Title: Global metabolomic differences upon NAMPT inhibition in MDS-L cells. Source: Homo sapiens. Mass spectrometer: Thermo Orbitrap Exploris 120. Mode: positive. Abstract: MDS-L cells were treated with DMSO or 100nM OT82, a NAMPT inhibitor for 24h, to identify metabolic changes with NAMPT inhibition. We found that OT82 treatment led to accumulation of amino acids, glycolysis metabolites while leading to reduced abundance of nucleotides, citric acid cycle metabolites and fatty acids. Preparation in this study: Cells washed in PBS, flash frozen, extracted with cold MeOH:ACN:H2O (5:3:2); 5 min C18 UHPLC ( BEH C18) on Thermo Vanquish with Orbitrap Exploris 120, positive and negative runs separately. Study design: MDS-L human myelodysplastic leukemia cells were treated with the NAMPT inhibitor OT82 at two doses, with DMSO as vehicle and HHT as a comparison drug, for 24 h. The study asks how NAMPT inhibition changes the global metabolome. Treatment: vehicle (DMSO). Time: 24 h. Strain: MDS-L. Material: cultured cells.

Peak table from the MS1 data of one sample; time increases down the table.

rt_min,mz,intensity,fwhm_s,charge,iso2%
1.97,132.531,4.7e5,12,-,-
1.97,281.139,2.6e5,2,1,-
1.97,367.132,2.4e5,2,-,-
1.97,216.530,2.2e5,2,2,-
1.97,209.013,1.8e5,11,-,-
1.97,132.035,1.7e5,9,-,-
1.97,217.527,1.5e5,2,-,-
1.97,307.151,1.3e5,5,-,-
1.97,216.196,1.3e5,1,-,-
1.97,323.146,1.2e5,8,-,-
1.97,435.031,8.8e4,2,-,-
1.97,256.556,8.8e4,1,-,-
1.97,298.016,8.4e4,2,-,-
1.97,349.162,7.4e4,9,-,-
1.97,409.184,5.6e4,5,-,-
1.97,339.178,5.5e4,10,-,-
1.97,318.228,4.9e4,2,-,-
1.97,494.361,3.7e4,7,-,-
1.98,222.146,2.8e5,2,-,-
1.98,295.151,2.2e5,4,-,-
1.98,379.070,1.6e5,2,-,-
1.98,365.193,1.2e5,11,-,-
1.98,383.204,1.1e5,10,-,-
1.98,502.293,1.0e5,14,-,-
1.98,365.157,9.9e4,8,-,-
1.98,351.178,8.7e4,10,-,-
1.98,216.031,7.7e4,2,-,-
1.98,393.188,7.3e4,8,-,-
1.98,455.225,6.4e4,2,-,-
1.98,204.021,5.8e4,2,-,-
1.98,437.215,5.5e4,8,-,-
1.98,421.183,5.2e4,6,-,-
1.98,121.023,5.1e4,3,-,-
1.98,347.147,5.1e4,4,-,-
1.98,136.062,4.8e4,8,-,-
1.98,195.993,3.3e5,14,-,-
1.98,400.764,2.1e5,10,-,-
1.98,200.165,1.6e5,2,-,-
1.98,389.251,9.0e4,2,-,-
1.98,305.136,8.8e4,4,-,-
1.98,369.189,8.0e4,8,-,-
1.98,221.115,7.1e4,4,-,-
1.98,108.023,6.9e4,12,-,-
1.98,318.191,6.1e4,5,-,-
1.98,391.173,5.3e4,6,-,-
1.98,346.223,5.2e4,3,-,-
1.98,411.199,4.9e4,2,-,-
1.98,374.217,4.1e4,3,-,-
1.98,362.218,3.0e5,2,1,-
1.98,171.149,2.9e5,13,-,-
1.98,480.309,1.8e5,3,-,-
1.98,327.180,1.5e5,3,-,-
1.98,390.249,1.4e5,3,-,-
1.98,383.147,1.0e5,3,-,-
1.98,494.324,9.0e4,4,-,-
1.98,113.096,7.7e4,2,-,-
1.98,379.173,7.4e4,10,-,-
1.98,207.124,7.2e4,2,-,-
1.98,283.154,6.1e4,4,-,-
1.98,353.194,5.7e4,10,-,-
1.98,423.199,5.3e4,7,-,-
1.98,328.212,5.1e4,2,-,-
1.98,330.228,5.1e4,8,-,-
1.98,131.023,4.5e4,4,-,-
1.99,405.285,1.9e5,2,-,-
1.99,385.183,1.3e5,2,-,-
1.99,135.081,1.2e5,2,-,-
1.99,87.081,8.7e4,5,-,-
1.99,253.144,8.2e4,3,-,-
1.99,198.185,5.9e4,1,-,-
1.99,121.966,5.0e4,4,-,-
1.99,453.210,3.8e4,4,-,-
1.99,387.274,2.5e5,2,1,-
1.99,401.266,1.0e5,10,-,-
1.99,422.311,1.0e5,2,-,-
1.99,297.167,7.7e4,3,-,-
1.99,255.159,7.4e4,6,-,-
1.99,407.204,6.5e4,9,-,-
1.99,719.542,6.4e4,11,-,-
1.99,237.149,6.1e4,6,-,-
1.99,314.196,4.1e4,2,-,-
2.00,199.130,3.0e5,2,-,-
2.00,413.266,2.2e5,9,-,-
2.00,705.587,1.9e5,10,-,-
2.00,200.237,1.3e5,2,-,-
2.00,277.141,7.6e4,10,-,-
2.00,393.329,6.0e4,2,-,-
2.00,177.148,5.0e4,1,-,-
2.00,337.199,4.5e4,9,-,-
2.00,271.227,3.7e4,6,-,-
2.00,304.285,1.5e5,2,-,-
2.00,315.178,1.1e5,1,-,-
2.00,319.152,6.0e4,4,-,-
2.00,360.238,4.7e4,6,-,-
2.00,721.594,4.3e4,3,-,-
2.00,812.609,3.7e4,6,-,-
2.01,244.264,4.2e5,3,1,-
2.01,186.131,2.8e5,10,-,-
2.01,363.178,8.1e4,9,-,-
2.01,141.091,7.4e4,9,-,-
